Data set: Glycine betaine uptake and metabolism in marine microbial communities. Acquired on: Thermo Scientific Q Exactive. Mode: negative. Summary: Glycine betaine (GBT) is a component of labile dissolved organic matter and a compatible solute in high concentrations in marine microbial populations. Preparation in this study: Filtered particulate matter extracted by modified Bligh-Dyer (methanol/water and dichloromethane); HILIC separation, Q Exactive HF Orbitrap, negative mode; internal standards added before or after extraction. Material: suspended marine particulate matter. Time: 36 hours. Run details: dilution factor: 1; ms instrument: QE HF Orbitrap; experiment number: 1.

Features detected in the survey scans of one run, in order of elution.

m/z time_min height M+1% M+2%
87.0188 0.15 1.9e5 - -
73.0157 0.15 1.8e5 - -
201.9057 0.15 1.6e5 - -
228.1306 0.15 1.6e5 - -
99.0076 0.15 1.3e5 - -
283.6374 0.15 1.1e5 - -
95.0603 0.15 1.0e5 - -
283.6296 0.15 9.3e4 - -
60.8695 0.16 5.5e5 - -
129.0184 0.16 7.3e4 - -
61.0165 0.18 7.3e5 - -
117.0182 0.18 5.1e5 - -
60.9789 0.18 2.3e5 - -
336.3277 0.18 1.5e5 - -
61.0085 0.18 1.4e5 - -
325.1846 0.18 1.3e5 - -
60.9787 0.20 2.6e5 - -
256.8465 0.21 1.8e5 - -
144.0558 0.24 6.1e5 - -
172.0622 0.24 6.0e5 - -
189.0776 0.24 5.9e5 - -
173.0826 0.24 5.9e5 - -
146.0715 0.24 5.5e5 - -
116.0244 0.24 5.2e5 - -
225.0892 0.24 3.9e5 - -
164.0822 0.24 3.2e5 - -
135.0555 0.24 2.7e5 - -
242.1048 0.24 1.7e5 - -
188.0571 0.24 1.7e5 - -
123.0189 0.24 1.6e5 - -
193.0726 0.24 1.3e5 - -
137.0459 0.24 1.2e5 - -
198.0782 0.26 5.7e5 - -
187.0619 0.26 3.6e5 - -
210.0783 0.26 3.6e5 - -
133.0397 0.26 3.5e5 - -
185.0826 0.26 3.5e5 - -
174.0779 0.26 3.2e5 - -
155.0355 0.26 3.0e5 - -
174.0667 0.26 2.8e5 - -
199.0732 0.26 2.8e5 - -
158.0464 0.26 2.7e5 - -
156.0559 0.26 2.7e5 - -
169.0513 0.26 2.7e5 - -
142.0401 0.26 2.2e5 - -
203.0934 0.26 1.6e5 - -
229.0842 0.26 1.5e5 - -
199.0980 0.26 8.6e4 - -
146.0239 0.28 1.5e5 - -
175.0619 0.29 7.4e5 - -
177.0775 0.29 7.3e5 - -
162.0665 0.29 6.5e5 - -
111.0553 0.29 6.0e5 - -
107.0240 0.29 5.6e5 - -
161.0825 0.29 4.6e5 - -
119.0604 0.29 4.3e5 - -
135.0666 0.29 4.1e5 - -
216.0889 0.29 3.9e5 - -
160.0509 0.29 3.7e5 - -
160.0621 0.29 3.4e5 - -
213.0890 0.29 3.3e5 - -
191.0934 0.29 2.9e5 - -
201.0778 0.29 2.7e5 - -
187.0733 0.29 2.7e5 - -
133.0591 0.29 2.6e5 - -
196.0625 0.29 2.5e5 - -
158.0716 0.29 2.4e5 - -
151.0617 0.29 2.1e5 - -
237.0895 0.29 2.1e5 - -
108.0386 0.29 2.0e5 - -
211.0736 0.29 2.0e5 - -
143.0354 0.29 1.8e5 - -
200.0574 0.29 1.8e5 - -
92.0494 0.29 1.8e5 - -
176.0822 0.29 1.7e5 - -
92.0324 0.29 1.7e5 - -
227.1049 0.29 1.7e5 - -
205.0729 0.29 1.5e5 - -
120.0192 0.29 1.4e5 - -
122.0712 0.29 1.4e5 - -
179.0567 0.29 1.3e5 - -
215.0934 0.29 1.1e5 - -
73.0283 0.31 4.4e5 - -
72.0079 0.31 4.3e5 - -
128.0343 0.31 1.6e5 - -
115.0390 0.31 1.1e5 - -
200.0937 0.32 4.0e5 - -
184.0623 0.32 3.4e5 - -
190.0730 0.32 3.4e5 - -
148.0620 0.32 2.5e5 - -
239.1054 0.32 2.4e5 - -
230.1046 0.32 2.3e5 - -
243.1002 0.32 1.9e5 - -
111.0189 0.32 1.7e5 - -
251.1052 0.32 1.6e5 - -
166.0616 0.32 1.5e5 - -
95.0603 0.32 1.3e5 - -
176.0570 0.32 1.2e5 - -
112.0393 0.32 1.1e5 - -
252.1005 0.32 1.0e5 - -
